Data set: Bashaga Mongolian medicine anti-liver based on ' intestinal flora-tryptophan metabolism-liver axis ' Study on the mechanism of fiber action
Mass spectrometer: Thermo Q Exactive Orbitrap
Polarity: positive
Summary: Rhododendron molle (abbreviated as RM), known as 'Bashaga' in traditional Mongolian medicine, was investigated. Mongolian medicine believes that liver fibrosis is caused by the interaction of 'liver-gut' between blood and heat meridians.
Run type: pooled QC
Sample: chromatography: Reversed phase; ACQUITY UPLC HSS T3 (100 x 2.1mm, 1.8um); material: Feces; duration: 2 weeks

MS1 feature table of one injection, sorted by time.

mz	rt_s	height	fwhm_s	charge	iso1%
253.2164	466	4.2e5	15	-	-
177.1276	466	2.9e5	13	-	-
273.2215	466	2.6e5	9	-	-
327.2897	466	2.3e5	22	-	-
507.3686	466	2.0e5	72	-	-
112.9672	466	1.9e5	97	-	-
255.2109	466	1.7e5	13	-	-
193.1590	468	1.9e6	11	-	-
544.3379	468	1.8e6	9	1	38
359.2946	468	1.8e6	6	-	-
175.1484	468	1.4e6	11	-	-
189.1640	468	1.2e6	11	-	-
237.2215	468	1.0e6	9	-	-
485.3623	468	1.0e6	6	-	-
219.1745	468	9.9e5	11	-	-
255.2321	468	9.9e5	9	-	-
221.1902	468	8.9e5	9	-	-
702.4632	468	7.0e5	15	1	36
219.2110	468	6.2e5	9	-	-
204.1385	468	4.7e5	6	-	-
173.1328	468	4.4e5	11	-	-
159.1171	468	4.1e5	13	-	-
647.4495	468	4.1e5	11	-	-
119.0860	468	3.9e5	11	-	-
145.1014	468	3.6e5	13	-	-
235.2057	468	3.2e5	9	-	-
191.1795	468	3.1e5	15	-	-
515.3715	468	2.7e5	41	-	-
326.2878	468	2.5e5	11	-	-
205.1953	468	2.3e5	26	-	-
117.9599	468	2.3e5	104	-	-
131.0857	468	2.0e5	11	-	-
475.3419	468	1.8e5	41	-	-
288.6403	468	1.7e5	11	-	-
415.3032	470	1.3e6	9	-	-
621.3763	470	1.2e6	6	-	-
407.3310	470	1.1e6	11	-	-
599.3942	470	1.1e6	6	-	-
466.3687	470	9.9e5	6	-	-
231.1746	470	7.8e5	11	-	-
259.2059	470	6.5e5	13	-	-
487.3408	470	4.4e5	15	-	-
429.3368	470	4.1e5	24	-	-
786.4485	470	3.9e5	28	1	53
515.3358	470	3.7e5	15	-	-
221.1538	470	3.6e5	13	-	-
237.1850	470	3.5e5	9	-	-
389.2682	470	3.4e5	11	-	-
213.1639	470	2.4e5	9	-	-
464.2889	470	2.4e5	15	-	-
721.3980	470	2.2e5	11	-	-
581.3842	470	2.1e5	13	-	-
438.3451	470	2.0e5	19	-	-
107.0861	470	2.0e5	32	-	-
203.1433	470	2.0e5	19	-	-
241.1953	470	2.0e5	24	-	-
125.0964	470	2.0e5	11	-	-
247.1686	470	1.8e5	22	-	-
407.2944	470	1.7e5	11	-	-
278.2198	472	1.9e6	19	1	9
716.4426	472	1.5e6	13	1	33
482.3610	472	1.3e6	9	-	-
480.3450	472	1.2e6	9	1	36
407.3159	472	4.5e5	17	-	-
319.0966	472	4.4e5	9	-	-
258.2431	472	4.3e5	17	-	-
373.2739	472	4.2e5	28	-	-
151.0756	472	2.9e5	11	-	-
465.3579	472	2.0e5	24	-	-
804.5312	472	1.9e5	11	-	-
471.2954	472	1.9e5	13	-	-
301.2165	472	1.7e5	22	-	-
608.4314	475	1.3e6	7	-	-
312.3626	475	6.8e5	17	1	29
267.2321	475	5.9e5	22	-	-
484.3847	475	5.5e5	9	-	-
265.1801	475	2.9e5	22	-	-
441.3004	479	1.7e6	11	1	33
455.3156	479	7.8e5	9	1	32
490.2911	479	6.3e5	13	-	-
377.2692	479	5.4e5	11	-	-
335.2793	479	4.7e5	6	-	-
396.3329	479	4.1e5	17	-	-
291.2531	479	3.5e5	6	-	-
313.2356	479	2.8e5	6	-	-
437.3053	479	1.8e5	28	-	-
141.0912	479	1.8e5	17	-	-
455.3524	481	1.6e6	11	1	27
396.2047	481	1.5e6	11	-	-
179.1433	481	1.3e6	19	1	14
161.1327	481	1.0e6	11	-	-
211.1695	481	9.1e5	11	-	-
353.1776	481	9.0e5	11	-	-
149.1328	481	8.4e5	11	-	-
312.2535	481	8.4e5	17	-	-
165.1277	481	8.3e5	11	-	-
197.1540	481	8.1e5	11	-	-
163.1484	481	7.5e5	11	-	-
133.1014	481	7.4e5	11	-	-
439.3210	481	7.1e5	26	-	-
